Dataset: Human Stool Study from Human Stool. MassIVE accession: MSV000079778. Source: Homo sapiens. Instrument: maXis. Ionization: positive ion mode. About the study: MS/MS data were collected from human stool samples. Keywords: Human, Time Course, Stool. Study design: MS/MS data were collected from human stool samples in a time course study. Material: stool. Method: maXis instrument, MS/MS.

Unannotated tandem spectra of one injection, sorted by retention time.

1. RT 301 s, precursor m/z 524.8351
[
> 133.088 100,
> 177.114 65,
> 144.078 33,
> 166.092 28,
> 102.071 25,
> 221.140 22,
> 523.275 10,
> 155.101 10,
> 134.090 9,
> 122.065 8,
> 146.094 8,
> 199.129 8,
> 124.081 7,
> 287.147 7,
> 188.106 6,
> 111.075 6,
> 210.112 5,
> 239.145 5
]

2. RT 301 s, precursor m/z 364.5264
[
> 277.099 100,
> 189.044 97,
> 233.073 97,
> 145.018 76,
> 196.089 64,
> 251.082 64,
> 163.030 63,
> 207.058 41,
> 321.129 37,
> 160.049 36,
> 218.101 31,
> 240.113 31,
> 174.075 30,
> 137.060 29,
> 152.063 28,
> 262.130 26,
> 249.120 25,
> 190.045 24
]

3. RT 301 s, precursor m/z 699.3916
[
> 699.388 100,
> 696.378 16,
> 696.886 14,
> 697.379 11,
> 133.090 10,
> 437.246 7,
> 481.271 6,
> 261.135 5,
> 217.107 5,
> 305.170 5,
> 155.073 4,
> 438.254 4,
> 243.126 4,
> 349.187 4,
> 177.114 4,
> 393.219 4,
> 525.293 4,
> 609.311 3
]

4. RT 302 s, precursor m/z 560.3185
[
> 560.318 100,
> 557.810 6,
> 133.088 5,
> 177.115 4,
> 144.079 4,
> 166.093 4,
> 557.309 4,
> 188.105 3,
> 221.143 2,
> 558.304 2,
> 265.165 1,
> 233.073 1,
> 558.815 1,
> 535.311 1,
> 375.199 1,
> 178.118 1,
> 134.090 1,
> 262.135 1
]

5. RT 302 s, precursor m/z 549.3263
[
> 133.089 100,
> 177.115 99,
> 144.080 68,
> 166.091 34,
> 221.142 31,
> 155.100 19,
> 188.106 16,
> 102.069 12,
> 134.093 12,
> 178.118 11,
> 435.228 10,
> 265.166 8,
> 210.117 8,
> 419.238 8,
> 124.084 8,
> 507.282 8,
> 175.099 8,
> 463.259 7
]

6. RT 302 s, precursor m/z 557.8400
[
> 133.088 100,
> 177.115 73,
> 144.079 69,
> 166.092 52,
> 188.106 24,
> 221.142 22,
> 265.167 10,
> 134.092 10,
> 210.119 8,
> 309.196 7,
> 218.103 7,
> 535.295 7,
> 435.228 7,
> 122.066 7,
> 155.103 7,
> 375.208 7,
> 199.099 7,
> 233.077 6
]

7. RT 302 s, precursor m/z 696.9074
[
> 133.088 100,
> 481.272 76,
> 177.115 75,
> 525.302 55,
> 349.184 43,
> 569.322 41,
> 137.059 37,
> 111.048 33,
> 261.134 33,
> 243.127 29,
> 305.163 28,
> 526.296 28,
> 302.102 27,
> 217.111 27,
> 482.281 25,
> 229.156 25,
> 113.059 24,
> 438.246 24
]

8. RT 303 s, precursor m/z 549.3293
[
> 133.089 100,
> 177.115 62,
> 144.080 46,
> 221.142 20,
> 166.093 16,
> 102.070 12,
> 155.103 10,
> 124.083 9,
> 134.092 8,
> 178.119 8,
> 188.105 7,
> 131.074 6,
> 331.179 5,
> 419.235 5,
> 265.169 5,
> 391.200 5,
> 175.100 4,
> 523.281 4
]

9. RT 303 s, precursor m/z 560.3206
[
> 560.321 100,
> 133.089 4,
> 177.115 4,
> 144.079 3,
> 557.813 3,
> 166.093 3,
> 557.310 3,
> 558.312 1,
> 188.107 1,
> 221.142 1
]

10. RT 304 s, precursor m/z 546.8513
[
> 133.089 100,
> 177.116 90,
> 144.080 48,
> 102.071 22,
> 166.093 20,
> 221.141 17,
> 155.103 15,
> 188.105 13,
> 131.074 10,
> 146.097 10,
> 178.119 9,
> 124.082 9,
> 175.098 6,
> 135.104 6,
> 134.093 6,
> 523.283 6,
> 391.203 6,
> 435.227 5
]

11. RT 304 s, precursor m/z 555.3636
[
> 133.089 100,
> 144.081 75,
> 177.115 74,
> 166.093 46,
> 188.106 32,
> 221.143 23,
> 124.083 15,
> 419.229 10,
> 102.070 10,
> 122.066 9,
> 265.170 9,
> 240.116 9,
> 309.194 9,
> 229.157 8,
> 479.250 8,
> 196.090 8,
> 284.145 7,
> 233.075 7
]

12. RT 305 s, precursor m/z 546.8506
[
> 133.089 100,
> 177.115 65,
> 144.080 29,
> 221.142 23,
> 166.094 14,
> 124.083 13,
> 155.102 11,
> 102.070 11,
> 188.106 9,
> 134.094 7,
> 146.095 6,
> 175.098 6,
> 331.176 5,
> 131.073 5,
> 419.230 4,
> 199.098 4,
> 265.169 4,
> 545.301 4
]

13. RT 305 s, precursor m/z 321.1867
[
> 150.094 100,
> 136.078 73,
> 108.083 70,
> 168.105 59,
> 178.089 39,
> 196.101 21,
> 126.094 20,
> 169.109 9,
> 137.083 8,
> 179.095 8,
> 151.097 7,
> 109.088 7,
> 197.106 6,
> 275.176 6,
> 233.169 5,
> 122.100 5,
> 261.163 5,
> 262.170 4
]

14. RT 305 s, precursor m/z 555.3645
[
> 133.088 100,
> 144.081 70,
> 177.115 66,
> 166.093 41,
> 221.141 29,
> 188.106 19,
> 178.121 17,
> 146.099 13,
> 168.108 13,
> 232.133 10,
> 120.082 10,
> 155.104 10,
> 210.117 10,
> 523.289 9,
> 215.139 9,
> 201.125 9,
> 175.103 9,
> 535.299 9
]

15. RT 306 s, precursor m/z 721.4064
[
> 721.404 100,
> 133.089 27,
> 481.272 13,
> 177.115 12,
> 718.394 12,
> 719.397 8,
> 718.900 8,
> 199.099 6,
> 113.063 5,
> 393.213 5,
> 111.047 5,
> 305.160 5,
> 160.079 4,
> 719.903 4,
> 327.203 4,
> 437.240 4,
> 525.289 4,
> 321.185 4
]

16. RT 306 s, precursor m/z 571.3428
[
> 133.089 100,
> 177.116 82,
> 144.080 50,
> 166.093 25,
> 221.142 20,
> 102.070 11,
> 188.106 10,
> 124.084 8,
> 155.103 8,
> 134.093 8,
> 178.118 6,
> 131.073 6,
> 146.097 5,
> 523.278 5,
> 265.171 4,
> 435.229 4,
> 287.153 4,
> 199.097 4
]

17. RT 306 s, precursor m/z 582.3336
[
> 582.335 100,
> 133.089 4,
> 144.079 4,
> 177.116 3,
> 579.827 3,
> 579.325 3,
> 166.094 2,
> 188.107 1,
> 580.329 1,
> 221.142 1,
> 580.830 1,
> 178.118 1
]

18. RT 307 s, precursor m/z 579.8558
[
> 133.089 100,
> 144.080 92,
> 177.115 71,
> 166.093 47,
> 221.142 27,
> 188.106 23,
> 210.120 16,
> 265.170 10,
> 155.101 8,
> 134.092 8,
> 175.100 8,
> 525.301 8,
> 178.119 7,
> 557.313 7,
> 240.118 7,
> 102.071 6,
> 233.073 6,
> 569.323 6
]

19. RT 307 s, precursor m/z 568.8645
[
> 133.089 100,
> 177.116 74,
> 144.080 39,
> 166.094 23,
> 221.142 19,
> 102.070 16,
> 155.102 14,
> 124.083 12,
> 188.107 10,
> 178.118 6,
> 146.097 6,
> 131.073 6,
> 265.168 6,
> 134.093 5,
> 567.307 5,
> 479.256 5,
> 175.100 5,
> 199.128 5
]

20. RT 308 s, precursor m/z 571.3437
[
> 133.089 100,
> 177.116 77,
> 144.080 43,
> 166.093 24,
> 221.142 20,
> 102.070 13,
> 188.107 11,
> 124.083 10,
> 146.097 10,
> 155.102 9,
> 134.093 8,
> 569.320 7,
> 178.120 7,
> 435.226 7,
> 331.183 6,
> 265.169 6,
> 199.098 6,
> 131.074 6
]

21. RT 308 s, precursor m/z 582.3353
[
> 582.335 100,
> 133.089 8,
> 177.116 5,
> 144.080 4,
> 579.826 3,
> 166.093 3,
> 579.325 2,
> 221.144 2,
> 580.325 1,
> 188.107 1,
> 331.176 1,
> 580.831 1,
> 102.070 1,
> 155.100 1,
> 134.092 1,
> 463.260 1,
> 178.121 1,
> 117.094 1
]

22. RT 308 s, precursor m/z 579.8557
[
> 133.088 100,
> 177.116 63,
> 144.080 46,
> 166.093 34,
> 221.143 20,
> 188.106 14,
> 102.070 11,
> 155.102 11,
> 124.082 10,
> 146.096 10,
> 210.119 8,
> 265.169 6,
> 134.092 6,
> 569.326 6,
> 262.130 5,
> 178.120 5,
> 131.073 5,
> 479.253 5
]

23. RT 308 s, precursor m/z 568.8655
[
> 133.089 100,
> 177.115 89,
> 144.080 49,
> 221.143 31,
> 166.093 27,
> 102.070 25,
> 146.098 17,
> 124.084 16,
> 155.104 14,
> 188.106 14,
> 131.074 12,
> 265.170 10,
> 199.127 9,
> 178.119 9,
> 134.092 7,
> 567.306 7,
> 437.242 6,
> 349.189 6
]

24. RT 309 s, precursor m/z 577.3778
[
> 133.089 100,
> 177.116 66,
> 144.080 55,
> 166.092 25,
> 221.142 15,
> 188.106 15,
> 102.071 9,
> 146.097 9,
> 265.168 8,
> 569.321 8,
> 435.226 7,
> 277.103 7,
> 437.244 7,
> 240.118 6,
> 210.120 6,
> 393.221 6,
> 283.179 6,
> 124.082 5
]

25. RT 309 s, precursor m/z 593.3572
[
> 133.089 100,
> 177.116 67,
> 144.080 60,
> 166.093 31,
> 221.143 18,
> 188.106 13,
> 124.083 11,
> 134.092 11,
> 102.071 10,
> 155.102 9,
> 178.119 6,
> 131.073 6,
> 265.168 6,
> 199.098 5,
> 175.099 5,
> 210.120 5,
> 525.298 4,
> 111.075 4
]

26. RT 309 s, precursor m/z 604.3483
[
> 604.350 100,
> 133.089 4,
> 144.081 4,
> 601.842 4,
> 177.116 3,
> 601.340 3,
> 166.094 2,
> 602.341 2,
> 188.107 1,
> 221.142 1,
> 210.121 1,
> 178.120 1,
> 331.178 1
]

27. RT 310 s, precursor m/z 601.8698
[
> 133.089 100,
> 144.080 81,
> 177.115 73,
> 166.093 40,
> 221.142 27,
> 188.107 25,
> 210.120 13,
> 178.120 10,
> 134.092 9,
> 102.070 7,
> 240.115 7,
> 287.152 7,
> 155.104 6,
> 124.082 6,
> 375.205 6,
> 131.072 6,
> 435.228 6,
> 523.278 6
]

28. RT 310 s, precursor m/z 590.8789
[
> 133.089 100,
> 177.116 68,
> 144.080 38,
> 166.093 24,
> 221.142 23,
> 102.071 15,
> 155.102 12,
> 124.084 12,
> 188.106 10,
> 146.097 7,
> 134.092 7,
> 178.118 6,
> 131.074 5,
> 265.169 4,
> 175.100 4,
> 287.152 4,
> 309.195 4,
> 375.207 4
]

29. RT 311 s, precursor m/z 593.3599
[
> 133.090 100,
> 177.116 65,
> 144.081 44,
> 166.093 23,
> 221.144 19,
> 102.070 13,
> 188.107 12,
> 124.084 11,
> 134.092 7,
> 155.103 6,
> 175.101 5,
> 178.120 5,
> 131.073 5,
> 265.171 5,
> 199.100 4,
> 287.152 4,
> 435.228 4,
> 569.326 4
]

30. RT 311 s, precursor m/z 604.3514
[
> 604.351 100,
> 133.090 7,
> 144.081 5,
> 177.116 5,
> 601.844 3,
> 166.094 3,
> 601.339 2,
> 602.344 2,
> 188.106 2,
> 221.144 2,
> 178.119 1,
> 210.121 1,
> 134.093 1,
> 155.101 1,
> 602.845 1,
> 131.072 1
]
